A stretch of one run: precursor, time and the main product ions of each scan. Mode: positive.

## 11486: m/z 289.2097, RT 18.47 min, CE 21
252.7572 83
204.7678 86
173.1733 93
88.1121 999
66.9419 83

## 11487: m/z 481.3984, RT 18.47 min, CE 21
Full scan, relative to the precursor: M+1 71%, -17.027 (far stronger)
440.8495 126
422.8391 756
381.8001 411
363.7898 999
321.9561 112
318.7929 172
311.8169 93
283.1753 311
176.9761 88
174.8154 89
173.8420 77
154.1345 94
150.9826 94
133.0859 80
132.8483 86
121.0380 78
117.1111 91

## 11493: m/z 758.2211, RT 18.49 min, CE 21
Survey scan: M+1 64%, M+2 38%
758.2210 999
503.1077 109
483.0911 40
429.0885 140
415.0359 198
394.6916 32
359.0284 110
355.0710 160
344.9738 37
341.0184 82
299.0614 340
282.2263 36
281.0515 150
255.7659 33
247.3077 40
239.0952 63
225.0426 72
221.0848 96
149.0449 104
91.0577 42

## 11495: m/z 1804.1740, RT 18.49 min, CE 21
1746.4154 704
1043.6259 713
727.3492 738
614.6956 687
346.9016 618
331.1786 740
262.1069 647
202.0899 999
182.9860 675

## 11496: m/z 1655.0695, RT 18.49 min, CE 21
449.7352 999
226.3321 975
218.3114 919

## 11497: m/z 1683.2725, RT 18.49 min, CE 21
1113.1329 968
966.7427 999
882.6187 991
701.8085 953
609.1462 799
504.1782 837
222.1805 900
208.9391 813
194.6999 744
152.7835 850

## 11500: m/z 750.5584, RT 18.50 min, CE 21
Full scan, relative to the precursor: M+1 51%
750.5582 571
88.1120 999

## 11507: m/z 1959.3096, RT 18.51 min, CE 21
1853.1670 999
1031.0369 918
1030.0814 843
965.6916 871
797.6136 968
643.6434 794
398.6039 814

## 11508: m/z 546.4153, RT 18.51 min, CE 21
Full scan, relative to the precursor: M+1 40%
465.2644 401
416.0609 354
307.0761 371
288.9966 439
239.7751 351
206.2496 354
156.1383 999
77.0060 333

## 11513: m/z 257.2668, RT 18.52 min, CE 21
257.2668 999
243.0921 9
214.0872 11
203.1956 9
196.0057 16
195.0128 20

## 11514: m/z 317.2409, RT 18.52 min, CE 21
263.9556 72
180.8700 75
180.1883 71
108.8515 71
102.1277 999
92.9243 76

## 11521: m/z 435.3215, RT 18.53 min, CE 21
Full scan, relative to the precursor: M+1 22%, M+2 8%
435.3257 999
430.0116 256
263.7402 269
174.1024 255
129.8322 274
93.9126 264
50.9792 252

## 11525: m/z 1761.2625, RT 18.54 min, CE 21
1321.1072 889
1310.1669 920
1068.8694 833
857.5527 826
844.1856 953
722.8312 921
605.1210 999
434.6518 825
240.6782 775
206.1696 834

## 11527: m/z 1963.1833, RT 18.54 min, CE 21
1676.8164 839
506.2201 845
480.0186 760
236.6743 885
202.0900 999
199.5783 823
198.6344 677
195.7395 772

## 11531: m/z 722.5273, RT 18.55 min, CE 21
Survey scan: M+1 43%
722.5266 999
663.4534 297
607.3907 304
589.2310 23
551.3281 209
495.2661 75
396.6766 24
373.9282 28
296.8883 25
184.0896 31
165.1996 22
134.0380 28
106.9155 24
90.9752 23
78.0691 24

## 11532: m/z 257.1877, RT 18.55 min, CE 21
257.1876 999
196.0049 12
195.0134 18
192.9521 9
142.9580 9
126.9547 8

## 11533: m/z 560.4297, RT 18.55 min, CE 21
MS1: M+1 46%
534.5558 510
439.2079 478
170.1540 999
73.9219 445
65.8903 522
60.0044 427

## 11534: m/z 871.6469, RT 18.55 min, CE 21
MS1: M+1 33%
861.7340 133
760.8784 151
529.0165 144
444.0640 141
276.0008 130
209.2012 999
191.0671 130
174.7905 134
100.0888 118

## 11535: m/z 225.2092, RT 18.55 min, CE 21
102.1277 999
100.1121 993
88.1122 148

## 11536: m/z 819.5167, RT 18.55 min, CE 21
423.4911 545
422.8202 738
421.6767 569
156.1750 999
102.1277 759

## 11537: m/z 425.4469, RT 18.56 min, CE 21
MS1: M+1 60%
337.2909 822
75.9422 936
50.9568 999

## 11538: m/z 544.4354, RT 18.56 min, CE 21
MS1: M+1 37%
368.8113 665
367.9984 622
339.6735 624
248.8335 666
246.9101 646
227.0832 999
158.9494 565

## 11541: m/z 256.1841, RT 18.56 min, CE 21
256.1841 999
194.0093 41
125.1072 8

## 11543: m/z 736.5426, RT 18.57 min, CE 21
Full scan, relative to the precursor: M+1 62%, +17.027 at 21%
736.5420 999
681.8613 29
663.4544 142
607.3899 174
551.3264 80
501.3772 29
470.8126 33
450.7948 28
425.4522 33
385.4704 31
203.0058 38
113.9025 28
98.9634 29

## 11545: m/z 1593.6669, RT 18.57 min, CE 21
1431.4921 962
783.8682 943
653.2412 870
627.0681 999
252.0902 827
249.2633 890

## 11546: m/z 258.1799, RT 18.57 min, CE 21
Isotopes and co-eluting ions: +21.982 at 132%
258.1789 999
250.2692 34
196.0052 106
184.0719 31

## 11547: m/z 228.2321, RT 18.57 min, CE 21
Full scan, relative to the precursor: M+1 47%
228.2321 999
168.1745 232
148.0721 29
142.0741 35
90.8829 34

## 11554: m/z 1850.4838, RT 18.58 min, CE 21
923.9948 999
295.2165 721
202.1314 785
185.5286 760
161.3549 772

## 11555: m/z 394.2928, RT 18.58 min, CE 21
394.2982 758
332.0509 466
276.8505 479
240.7898 500
209.1176 999
154.9663 499
151.0295 693
150.0268 949
111.1427 526
89.8714 488
75.9781 499

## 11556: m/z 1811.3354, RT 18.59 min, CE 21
527.9538 999
258.3693 855
205.8625 807
162.2766 714
158.4843 898

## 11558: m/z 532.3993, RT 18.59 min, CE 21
309.1249 319
142.1228 999
104.1411 344
83.1177 279
67.8800 311

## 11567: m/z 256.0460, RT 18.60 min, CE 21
256.0460 999
194.0092 615
125.1073 127

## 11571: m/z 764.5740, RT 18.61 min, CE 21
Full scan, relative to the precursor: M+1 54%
764.5736 358
102.1276 999

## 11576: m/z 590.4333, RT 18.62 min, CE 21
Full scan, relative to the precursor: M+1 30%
590.4321 261
299.3615 120
264.5122 122
245.6582 113
157.5936 109
148.7369 131
127.6481 137
104.5863 137
102.1277 999
96.4552 131

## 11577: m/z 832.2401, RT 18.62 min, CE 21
832.2380 999
734.7628 83
429.0875 101
415.0348 94
400.9846 79
359.0294 97
355.0698 645
299.0622 225
281.0517 126
239.0949 120
221.0848 231
170.1560 83
149.0452 91
134.0518 69
90.8943 69

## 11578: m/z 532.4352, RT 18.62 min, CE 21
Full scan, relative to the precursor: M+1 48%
514.5419 235
386.0986 230
328.9308 257
229.7686 265
142.1226 999
105.1152 230
71.0275 220

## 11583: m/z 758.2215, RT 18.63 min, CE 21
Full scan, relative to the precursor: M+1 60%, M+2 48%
758.2209 999
503.1076 124
442.4722 37
429.0883 95
415.0371 125
359.0284 159
355.0696 135
341.0184 64
299.0615 373
281.0513 171
258.9236 32
239.0948 50
225.0430 64
221.0846 96
178.0367 33
172.9050 32
159.0828 34

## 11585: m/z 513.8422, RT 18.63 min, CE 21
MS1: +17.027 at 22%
471.7949 690
467.8365 425
408.7880 999
117.1551 412

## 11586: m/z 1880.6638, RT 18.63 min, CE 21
1727.9503 914
1120.3694 889
567.1689 830
553.9395 896
513.4719 927
415.4136 999
383.0022 759
339.4860 991
209.4139 785
175.8249 898

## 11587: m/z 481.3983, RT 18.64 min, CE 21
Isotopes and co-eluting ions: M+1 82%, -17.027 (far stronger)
423.8477 89
422.8390 733
381.8004 398
363.7897 999
318.7934 211
283.1755 411
246.2676 75
186.0500 82
177.1122 126
172.9785 82
158.9642 101
133.0867 141
123.1650 76
102.1275 124

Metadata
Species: Homo sapiens; human cytomegalovirus
MS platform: Thermo Orbitrap Exploris 240
Study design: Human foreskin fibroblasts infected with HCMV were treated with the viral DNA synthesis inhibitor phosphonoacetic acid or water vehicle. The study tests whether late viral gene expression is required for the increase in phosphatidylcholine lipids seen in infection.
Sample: time: 72 hours post infection; method: positive mode, reversed phase C18; treatment: HCMV infection with vehicle (water); strain: primary human foreskin fibroblasts (HFF); material: cultured primary fibroblast cells
Study: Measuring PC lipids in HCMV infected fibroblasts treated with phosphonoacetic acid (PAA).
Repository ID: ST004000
